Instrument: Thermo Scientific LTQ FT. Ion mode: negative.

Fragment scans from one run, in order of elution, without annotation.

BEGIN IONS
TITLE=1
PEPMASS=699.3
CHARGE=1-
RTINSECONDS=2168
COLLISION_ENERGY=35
491.2 26
537.1 3
538.0 4
593.1 5
637.2 4
652.3 15
653.1 100
654.3 19
655.2 15
656.3 4
END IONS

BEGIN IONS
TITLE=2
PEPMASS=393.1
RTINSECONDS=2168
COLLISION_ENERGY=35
271.0 100
272.0 10
END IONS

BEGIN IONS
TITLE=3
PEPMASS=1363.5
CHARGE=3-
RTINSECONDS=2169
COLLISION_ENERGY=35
1326.9 31
1327.7 24
1329.7 21
1330.6 49
1331.4 30
1336.9 21
1337.6 34
1340.6 19
1341.7 100
1342.8 26
END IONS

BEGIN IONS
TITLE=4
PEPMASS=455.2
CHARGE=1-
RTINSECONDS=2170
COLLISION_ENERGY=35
182.9 50
314.9 13
366.0 10
386.0 9
386.9 18
409.0 40
410.4 18
411.0 21
412.0 100
430.5 8
END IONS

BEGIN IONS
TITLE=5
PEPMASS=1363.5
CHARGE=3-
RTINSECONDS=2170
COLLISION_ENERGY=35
1326.9 46
1327.5 66
1330.4 64
1331.1 70
1336.4 50
1337.3 46
1338.2 43
1340.7 48
1341.5 80
1342.5 100
END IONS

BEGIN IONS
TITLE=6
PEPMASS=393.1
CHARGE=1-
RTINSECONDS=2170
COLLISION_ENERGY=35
271.0 100
272.0 10
END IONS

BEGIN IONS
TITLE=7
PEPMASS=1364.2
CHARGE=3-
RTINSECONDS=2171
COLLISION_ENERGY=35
1324.5 30
1326.7 39
1327.6 40
1330.3 71
1331.4 69
1335.4 34
1338.0 42
1340.8 48
1341.6 74
1342.4 100
END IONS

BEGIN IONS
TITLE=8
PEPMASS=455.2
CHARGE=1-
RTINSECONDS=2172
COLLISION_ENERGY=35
182.9 53
315.2 10
386.8 19
395.6 9
407.8 17
408.9 43
410.7 70
411.8 100
437.2 10
438.4 8
END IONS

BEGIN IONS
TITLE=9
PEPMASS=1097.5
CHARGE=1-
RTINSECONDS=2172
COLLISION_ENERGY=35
663.1 33
741.3 22
933.4 43
934.9 47
1049.5 26
1050.4 100
1051.2 74
1053.2 42
1060.2 50
1077.2 31
END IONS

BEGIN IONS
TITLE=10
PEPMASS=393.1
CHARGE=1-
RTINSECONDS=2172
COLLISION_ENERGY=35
271.0 100
272.0 11
END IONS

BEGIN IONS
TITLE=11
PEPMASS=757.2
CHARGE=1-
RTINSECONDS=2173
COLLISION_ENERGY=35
323.1 5
485.1 9
595.1 100
596.1 25
END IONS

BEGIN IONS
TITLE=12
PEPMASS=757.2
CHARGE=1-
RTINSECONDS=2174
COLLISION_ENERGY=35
323.2 6
485.0 9
595.0 100
596.0 24
END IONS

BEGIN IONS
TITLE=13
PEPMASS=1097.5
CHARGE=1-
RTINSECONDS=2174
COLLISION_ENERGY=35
433.1 15
663.1 34
933.2 33
1009.3 16
1049.5 35
1050.5 100
1051.3 47
1052.2 24
1053.2 17
1079.2 23
END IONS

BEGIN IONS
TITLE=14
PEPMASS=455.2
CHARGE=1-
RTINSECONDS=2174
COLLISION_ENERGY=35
182.9 58
314.8 20
366.0 11
386.0 14
387.9 15
408.4 11
409.0 67
410.0 18
410.9 41
411.9 100
END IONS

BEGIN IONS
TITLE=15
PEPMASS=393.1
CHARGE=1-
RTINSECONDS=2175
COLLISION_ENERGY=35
271.0 100
272.0 11
END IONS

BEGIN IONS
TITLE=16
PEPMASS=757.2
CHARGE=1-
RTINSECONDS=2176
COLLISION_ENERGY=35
323.2 4
485.2 10
486.1 2
595.0 100
596.0 30
END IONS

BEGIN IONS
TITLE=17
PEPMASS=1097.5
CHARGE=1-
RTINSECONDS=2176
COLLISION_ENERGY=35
501.0 26
663.1 39
741.2 20
933.4 25
935.0 18
1049.3 28
1050.3 100
1051.3 43
1053.3 28
1075.3 29
END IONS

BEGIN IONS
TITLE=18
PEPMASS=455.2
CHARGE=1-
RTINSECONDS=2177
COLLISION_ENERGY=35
182.8 47
293.2 6
385.9 8
408.1 15
409.0 100
410.8 40
411.9 84
431.1 10
432.1 8
436.9 16
END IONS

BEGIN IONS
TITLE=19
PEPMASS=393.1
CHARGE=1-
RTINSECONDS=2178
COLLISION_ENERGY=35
271.0 100
272.1 10
END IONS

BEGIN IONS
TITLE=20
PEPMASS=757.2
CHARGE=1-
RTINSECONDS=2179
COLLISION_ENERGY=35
323.0 4
485.1 9
595.1 100
596.1 25
END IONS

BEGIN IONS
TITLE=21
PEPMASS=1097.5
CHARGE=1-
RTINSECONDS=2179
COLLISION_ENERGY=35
433.2 24
663.0 59
933.4 43
934.3 37
935.3 23
1049.4 68
1050.3 100
1051.3 69
1053.2 28
1075.1 23
END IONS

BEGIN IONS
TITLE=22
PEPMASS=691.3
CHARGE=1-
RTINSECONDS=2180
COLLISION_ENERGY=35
409.1 100
410.2 22
528.9 10
589.2 8
643.9 5
645.0 11
646.0 9
647.1 6
657.1 6
673.0 5
END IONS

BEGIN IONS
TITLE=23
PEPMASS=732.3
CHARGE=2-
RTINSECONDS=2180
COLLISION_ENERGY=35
686.3 39
709.0 100
END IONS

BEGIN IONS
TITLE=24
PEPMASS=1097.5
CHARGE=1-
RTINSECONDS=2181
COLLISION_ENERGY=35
433.1 32
501.0 45
663.0 100
741.1 28
933.3 51
934.3 50
1048.6 30
1049.4 43
1050.3 76
1051.3 54
END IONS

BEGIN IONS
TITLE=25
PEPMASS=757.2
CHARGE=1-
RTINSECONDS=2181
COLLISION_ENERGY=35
323.1 5
485.1 8
595.1 100
596.1 27
END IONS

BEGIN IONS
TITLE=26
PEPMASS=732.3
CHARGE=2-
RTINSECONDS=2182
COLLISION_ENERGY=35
686.3 36
709.1 100
END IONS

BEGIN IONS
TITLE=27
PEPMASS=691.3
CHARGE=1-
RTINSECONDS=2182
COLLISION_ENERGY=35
265.2 5
409.1 100
410.2 27
529.1 4
589.1 9
645.1 5
647.2 3
657.1 7
667.6 4
673.2 6
END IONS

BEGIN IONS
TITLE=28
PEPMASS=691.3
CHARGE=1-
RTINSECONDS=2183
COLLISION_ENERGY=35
265.3 4
409.1 100
410.1 22
529.2 4
589.1 5
643.1 4
645.1 5
647.2 4
657.2 6
658.3 5
END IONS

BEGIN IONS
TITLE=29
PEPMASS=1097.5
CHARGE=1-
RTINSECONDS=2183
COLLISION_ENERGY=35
433.1 48
662.9 94
741.1 33
933.1 71
934.2 35
1049.2 77
1050.3 100
1051.3 72
1053.1 31
1076.5 30
END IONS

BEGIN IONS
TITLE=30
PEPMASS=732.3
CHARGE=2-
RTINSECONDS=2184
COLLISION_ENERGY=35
686.3 31
709.1 100
END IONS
